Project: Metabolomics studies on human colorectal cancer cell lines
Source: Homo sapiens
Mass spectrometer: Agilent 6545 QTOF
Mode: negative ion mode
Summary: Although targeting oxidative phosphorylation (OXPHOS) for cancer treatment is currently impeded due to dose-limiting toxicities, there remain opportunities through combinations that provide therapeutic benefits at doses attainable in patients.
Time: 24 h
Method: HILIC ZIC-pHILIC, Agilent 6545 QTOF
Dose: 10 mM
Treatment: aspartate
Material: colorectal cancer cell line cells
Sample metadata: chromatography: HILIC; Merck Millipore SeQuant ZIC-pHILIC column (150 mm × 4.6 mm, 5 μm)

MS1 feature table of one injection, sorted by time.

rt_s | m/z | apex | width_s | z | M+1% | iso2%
937 | 118.914 | 2.4e3 | 33 | - | - | -
937 | 382.570 | 1.2e4 | 18 | - | - | -
937 | 257.818 | 4.8e3 | 24 | - | - | -
937 | 373.082 | 4.6e3 | 97 | - | - | -
937 | 92.940 | 4.1e3 | 24 | - | - | -
937 | 211.931 | 4.1e3 | 18 | - | - | -
937 | 360.009 | 3.3e3 | 17 | - | - | -
937 | 181.006 | 2.7e3 | 63 | - | - | -
938 | 288.974 | 7.6e3 | 51 | - | - | -
938 | 258.940 | 6.4e3 | 53 | - | - | -
938 | 526.038 | 3.9e3 | 54 | - | - | -
939 | 361.006 | 1.0e4 | 24 | - | - | -
939 | 92.928 | 8.4e3 | 23 | - | - | -
939 | 283.048 | 4.7e3 | 24 | - | - | -
939 | 208.025 | 4.1e3 | 25 | - | - | -
939 | 111.001 | 3.3e3 | 41 | - | - | -
939 | 257.838 | 2.6e3 | 23 | - | - | -
939 | 205.035 | 2.4e3 | 10 | - | - | -
940 | 260.979 | 5.3e3 | 13 | - | - | -
940 | 526.066 | 3.1e3 | 37 | - | - | -
940 | 319.006 | 3.0e3 | 12 | - | - | -
940 | 150.889 | 3.0e3 | 24 | - | - | -
940 | 373.103 | 3.0e3 | 26 | - | - | -
940 | 517.065 | 2.9e3 | 18 | - | - | -
940 | 87.020 | 2.8e3 | 27 | - | - | -
940 | 372.096 | 2.6e3 | 24 | - | - | -
940 | 438.978 | 2.4e3 | 15 | - | - | -
941 | 258.921 | 1.0e4 | 99 | - | - | -
941 | 94.925 | 6.2e3 | 24 | - | - | -
941 | 768.107 | 4.7e3 | 18 | - | - | -
941 | 297.152 | 3.8e3 | 21 | - | - | -
941 | 167.836 | 3.7e3 | 33 | - | - | -
941 | 191.084 | 3.1e3 | 9 | - | - | -
941 | 259.000 | 2.7e3 | 14 | - | - | -
941 | 488.960 | 2.4e3 | 49 | - | - | -
941 | 326.030 | 6.3e3 | 70 | - | - | -
941 | 257.938 | 5.7e3 | 45 | - | - | -
941 | 169.833 | 5.5e3 | 32 | - | - | -
941 | 258.981 | 5.3e3 | 14 | - | - | -
941 | 419.079 | 2.8e3 | 69 | - | - | -
941 | 617.102 | 2.7e3 | 15 | - | - | -
941 | 485.131 | 2.4e3 | 20 | - | - | -
941 | 343.055 | 2.4e3 | 18 | - | - | -
942 | 170.997 | 8.7e3 | 53 | - | - | -
942 | 418.098 | 6.0e3 | 5 | - | - | -
942 | 404.035 | 5.3e3 | 6 | - | - | -
942 | 138.000 | 5.1e3 | 103 | - | - | -
942 | 655.159 | 3.2e3 | 10 | - | - | -
942 | 138.018 | 2.7e3 | 37 | - | - | -
942 | 726.102 | 2.5e3 | 26 | - | - | -
942 | 717.101 | 2.5e3 | 7 | - | - | -
942 | 339.220 | 2.5e3 | 30 | - | - | -
942 | 388.971 | 2.4e3 | 5 | - | - | -
942 | 307.080 | 2.4e3 | 15 | - | - | -
943 | 342.046 | 4.3e3 | 26 | - | - | -
943 | 118.900 | 4.3e3 | 30 | - | - | -
943 | 79.958 | 3.4e3 | 42 | - | - | -
943 | 416.111 | 3.3e3 | 7 | - | - | -
943 | 259.931 | 2.7e3 | 14 | - | - | -
943 | 332.915 | 2.6e3 | 24 | - | - | -
943 | 348.890 | 1.2e4 | 10 | - | - | -
943 | 115.053 | 8.9e3 | 16 | - | - | -
943 | 199.804 | 7.5e3 | 19 | - | - | -
943 | 195.828 | 6.6e3 | 18 | - | - | -
943 | 71.051 | 6.1e3 | 14 | - | - | -
943 | 97.030 | 5.7e3 | 15 | - | - | -
943 | 312.907 | 5.5e3 | 28 | - | - | -
943 | 252.998 | 5.0e3 | 20 | - | - | -
943 | 154.037 | 4.9e3 | 53 | - | - | -
943 | 97.042 | 3.2e3 | 16 | - | - | -
943 | 634.073 | 3.1e3 | 29 | 1 | 46 | -
943 | 461.972 | 3.1e3 | 16 | - | - | -
944 | 715.098 | 9.5e3 | 15 | - | - | -
944 | 434.098 | 9.4e3 | 24 | - | - | -
944 | 197.824 | 7.6e3 | 18 | - | - | -
944 | 164.035 | 5.8e3 | 24 | - | - | -
944 | 162.839 | 4.8e3 | 20 | - | - | -
944 | 94.937 | 3.0e3 | 22 | - | - | -
944 | 312.928 | 2.9e3 | 22 | - | - | -
944 | 160.033 | 2.8e3 | 17 | - | - | -
944 | 526.113 | 2.7e3 | 18 | - | - | -
944 | 160.857 | 2.4e3 | 19 | - | - | -
945 | 958.969 | 1.0e4 | 32 | - | - | -
945 | 348.059 | 9.0e3 | 17 | - | - | -
945 | 136.862 | 6.9e3 | 22 | - | - | -
945 | 160.842 | 5.1e3 | 18 | - | - | -
945 | 348.082 | 4.9e3 | 16 | - | - | -
945 | 434.122 | 4.6e3 | 9 | - | - | -
945 | 391.092 | 4.0e3 | 43 | - | - | -
945 | 307.060 | 3.5e3 | 16 | - | - | -
945 | 325.203 | 3.3e3 | 16 | - | - | -
945 | 234.926 | 3.3e3 | 7 | - | - | -
945 | 162.854 | 3.3e3 | 18 | - | - | -
945 | 521.021 | 3.2e3 | 14 | - | - | -
945 | 508.057 | 2.4e3 | 30 | - | - | -
945 | 330.860 | 2.4e3 | 26 | - | - | -
945 | 436.086 | 1.1e4 | 24 | 1 | 23 | -
945 | 311.167 | 7.7e3 | 27 | 1 | 19 | -
945 | 344.063 | 5.3e3 | 27 | - | - | -
945 | 254.881 | 4.1e3 | 22 | - | - | -
